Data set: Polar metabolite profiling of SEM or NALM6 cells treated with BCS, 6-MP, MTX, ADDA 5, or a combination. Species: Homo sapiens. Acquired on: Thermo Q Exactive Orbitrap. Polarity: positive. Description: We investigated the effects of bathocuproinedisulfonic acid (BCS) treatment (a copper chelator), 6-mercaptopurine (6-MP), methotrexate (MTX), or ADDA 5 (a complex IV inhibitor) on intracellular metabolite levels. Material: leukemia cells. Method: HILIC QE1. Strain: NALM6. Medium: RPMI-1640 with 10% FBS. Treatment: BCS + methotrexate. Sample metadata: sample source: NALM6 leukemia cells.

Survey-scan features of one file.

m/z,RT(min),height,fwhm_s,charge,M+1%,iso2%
176.055,8.44,1.8e5,40,-,-,-
350.119,8.44,1.6e5,16,-,-,-
375.091,8.44,1.4e5,11,-,-,-
242.126,8.44,1.0e5,8,-,-,-
72.068,8.46,3.9e5,32,-,-,-
710.116,8.46,2.7e5,11,-,-,-
149.082,8.46,2.6e5,19,-,-,-
222.097,8.46,1.9e5,26,-,-,-
137.082,8.46,1.7e5,13,-,-,-
139.074,8.46,1.1e5,14,-,-,-
274.091,8.46,9.0e4,11,-,-,-
99.055,8.49,1.5e5,80,-,-,-
102.091,8.49,1.4e5,47,-,-,-
72.081,8.49,7.2e4,11,-,-,-
226.180,8.52,4.6e5,11,-,-,-
310.112,8.52,3.9e5,24,-,-,-
280.102,8.52,3.7e5,35,-,-,-
120.102,8.52,3.4e5,11,-,-,-
120.044,8.52,2.6e5,35,-,-,-
143.056,8.52,2.5e5,10,-,-,-
115.039,8.52,2.1e5,18,-,-,-
691.137,8.52,2.0e5,13,-,-,-
244.081,8.52,1.7e5,14,-,-,-
247.087,8.52,1.6e5,19,-,-,-
203.062,8.52,1.5e5,32,-,-,-
152.070,8.52,1.3e5,76,-,-,-
192.069,8.52,1.3e5,10,-,-,-
720.124,8.52,1.2e5,8,-,-,-
147.055,8.52,1.2e5,66,-,-,-
127.039,8.52,1.1e5,11,-,-,-
179.081,8.52,1.1e5,26,-,-,-
159.076,8.52,1.1e5,10,-,-,-
95.060,8.52,7.5e4,8,-,-,-
139.055,8.54,7.2e5,16,-,-,-
96.044,8.54,6.4e5,13,-,-,-
298.096,8.54,5.7e5,16,-,-,-
475.094,8.54,5.7e5,13,1,16,-
134.044,8.54,5.4e5,11,-,-,-
530.054,8.54,4.4e5,16,-,-,-
262.092,8.54,4.2e5,14,-,-,-
184.085,8.54,3.9e5,11,-,-,-
376.026,8.54,3.6e5,16,-,-,-
126.055,8.54,3.3e5,22,-,-,-
309.079,8.54,2.7e5,18,-,-,-
272.999,8.54,2.7e5,8,-,-,-
145.049,8.54,2.7e5,10,-,-,-
420.331,8.54,2.7e5,16,-,-,-
292.113,8.54,2.4e5,14,-,-,-
491.090,8.54,2.3e5,19,-,-,-
981.140,8.54,2.1e5,14,-,-,-
237.108,8.54,2.1e5,14,-,-,-
240.107,8.54,2.0e5,13,-,-,-
167.154,8.54,1.9e5,18,-,-,-
184.141,8.54,1.9e5,27,-,-,-
788.614,8.54,1.7e5,22,-,-,-
247.140,8.54,1.7e5,13,-,-,-
219.056,8.54,1.7e5,19,-,-,-
430.036,8.54,1.6e5,11,-,-,-
239.148,8.54,1.6e5,34,-,-,-
205.191,8.54,1.6e5,34,-,-,-
519.259,8.54,1.5e5,16,-,-,-
304.102,8.54,1.4e5,11,-,-,-
126.266,8.54,1.4e5,6,-,-,-
274.103,8.54,1.4e5,21,-,-,-
129.066,8.54,1.4e5,94,-,-,-
323.079,8.54,1.2e5,21,-,-,-
463.118,8.54,1.2e5,14,-,-,-
362.156,8.54,1.0e5,16,-,-,-
226.071,8.54,9.5e4,13,-,-,-
505.099,8.57,3.7e5,10,-,-,-
136.039,8.57,3.1e5,100,-,-,-
543.024,8.57,3.0e5,16,-,-,-
488.067,8.57,2.7e5,8,-,-,-
358.367,8.57,2.5e5,22,-,-,-
584.144,8.57,2.0e5,13,-,-,-
152.016,8.57,1.7e5,34,-,-,-
442.037,8.57,1.6e5,14,-,-,-
177.032,8.57,1.4e5,16,-,-,-
165.065,8.57,1.3e5,24,-,-,-
379.059,8.57,1.3e5,24,-,-,-
147.028,8.57,1.1e5,24,-,-,-
174.127,8.57,1.1e5,35,-,-,-
237.163,8.57,1.0e5,21,-,-,-
189.087,8.57,9.6e4,19,-,-,-
324.085,8.60,3.9e5,8,-,-,-
489.073,8.60,2.7e5,10,-,-,-
378.068,8.60,2.7e5,21,-,-,-
308.108,8.60,2.4e5,14,-,-,-
311.094,8.60,1.9e5,11,-,-,-
135.080,8.60,1.6e5,87,-,-,-
131.085,8.60,8.1e4,16,-,-,-
340.080,8.62,4.5e5,11,-,-,-
356.075,8.62,2.2e5,19,-,-,-
279.082,8.65,2.6e5,16,-,-,-
261.071,8.68,6.2e5,15,-,-,-
198.076,8.68,3.7e5,42,-,-,-
431.074,8.68,2.9e5,19,-,-,-
336.139,8.68,2.7e5,14,-,-,-
436.107,8.68,1.5e5,23,-,-,-
441.059,8.68,1.4e5,23,-,-,-
353.020,8.68,1.4e5,8,-,-,-
118.050,8.68,1.3e5,24,-,-,-
124.039,8.68,1.2e5,90,-,-,-
176.961,8.68,1.1e5,21,-,-,-
134.060,8.68,8.9e4,11,-,-,-
135.055,8.68,8.7e4,11,-,-,-
168.069,8.68,7.5e4,19,-,-,-
190.107,8.68,6.9e4,10,-,-,-
415.080,8.70,4.8e5,24,-,-,-
499.062,8.70,4.6e5,26,1,18,-
760.584,8.70,4.5e5,10,-,-,-
518.256,8.70,4.4e5,10,-,-,-
250.998,8.70,4.1e5,14,-,-,-
437.092,8.70,4.1e5,16,-,-,-
397.069,8.70,3.8e5,19,-,-,-
433.091,8.70,3.6e5,19,-,-,-
234.097,8.70,3.4e5,19,-,-,-
454.118,8.70,3.3e5,10,-,-,-
154.050,8.70,2.8e5,42,-,-,-
413.064,8.70,2.6e5,10,-,-,-
155.010,8.70,2.2e5,15,-,-,-
448.047,8.70,1.9e5,10,-,-,-
152.034,8.70,1.7e5,161,-,-,-
370.167,8.70,1.6e5,19,-,-,-
184.085,8.70,1.5e5,19,-,-,-
251.185,8.70,1.3e5,50,-,-,-
166.097,8.70,1.3e5,97,-,-,-
521.195,8.70,1.0e5,15,-,-,-
162.083,8.70,8.7e4,8,-,-,-
214.071,8.73,6.4e5,31,-,-,-
602.155,8.73,2.2e5,19,-,-,-
367.016,8.73,2.2e5,16,-,-,-
315.079,8.73,1.7e5,21,-,-,-
216.984,8.73,1.5e5,21,-,-,-
346.070,8.73,1.5e5,6,-,-,-
277.055,8.73,1.4e5,10,-,-,-
138.091,8.73,1.1e5,13,-,-,-
209.055,8.73,8.8e4,18,-,-,-
161.070,8.73,7.0e4,10,-,-,-
388.998,8.76,1.4e5,15,-,-,-
321.044,8.76,1.4e5,11,-,-,-
275.134,8.76,1.3e5,16,-,-,-
187.023,8.76,1.1e5,15,-,-,-
82.052,8.78,1.5e5,21,-,-,-
139.074,8.78,1.2e5,19,-,-,-
124.082,8.81,7.8e5,16,-,-,-
202.108,8.84,1.0e5,13,-,-,-
339.069,8.87,5.1e5,13,-,-,-
166.063,8.87,4.7e5,15,-,-,-
184.066,8.87,3.9e5,34,-,-,-
166.060,8.87,2.3e5,26,-,-,-
438.221,8.87,2.3e5,19,-,-,-
166.013,8.87,1.6e5,15,-,-,-
280.019,8.87,9.6e4,6,-,-,-
157.133,8.87,8.9e4,19,-,-,-
72.081,8.87,8.8e4,10,-,-,-
118.065,8.87,7.7e4,16,-,-,-
245.113,8.89,7.5e5,16,-,-,-
302.086,8.89,6.7e5,8,-,-,-
205.081,8.89,6.0e5,19,-,-,-
460.203,8.89,5.4e5,10,1,31,-
141.065,8.89,4.7e5,71,-,-,-
391.134,8.89,4.4e5,18,-,-,-
256.094,8.89,4.4e5,10,-,-,-
377.166,8.89,4.3e5,10,1,25,-
212.043,8.89,4.2e5,10,-,-,-
312.114,8.89,4.0e5,8,-,-,-
489.114,8.89,3.8e5,18,-,-,-
273.119,8.89,3.6e5,10,-,-,-
114.091,8.89,3.6e5,26,-,-,-
258.037,8.89,3.5e5,10,-,-,-
351.103,8.89,3.3e5,35,-,-,-
721.505,8.89,3.2e5,8,-,-,-
450.018,8.89,3.1e5,19,-,-,-
195.122,8.89,2.8e5,11,-,-,-
435.219,8.89,2.7e5,29,-,-,-
506.256,8.89,2.7e5,8,-,-,-
104.109,8.89,2.6e5,10,-,-,-
277.150,8.89,2.5e5,10,-,-,-
244.190,8.89,2.5e5,34,-,-,-
321.054,8.89,2.4e5,8,-,-,-
386.162,8.89,2.2e5,21,-,-,-
396.198,8.89,2.2e5,8,-,-,-
328.109,8.89,2.1e5,11,-,-,-
461.358,8.89,2.0e5,8,-,-,-
788.615,8.89,2.0e5,10,-,-,-
259.092,8.89,1.9e5,18,-,-,-
267.083,8.89,1.7e5,16,-,-,-
366.083,8.89,1.7e5,11,-,-,-
378.150,8.89,1.7e5,16,-,-,-
419.112,8.89,1.7e5,26,-,-,-
181.097,8.89,1.6e5,18,-,-,-
356.167,8.89,1.5e5,13,-,-,-
210.196,8.89,1.4e5,35,-,-,-
121.069,8.89,1.4e5,48,-,-,-
115.123,8.89,1.4e5,27,-,-,-
163.058,8.89,1.3e5,27,-,-,-
228.050,8.89,1.2e5,26,-,-,-
203.102,8.89,1.2e5,40,-,-,-
198.148,8.89,1.2e5,16,-,-,-
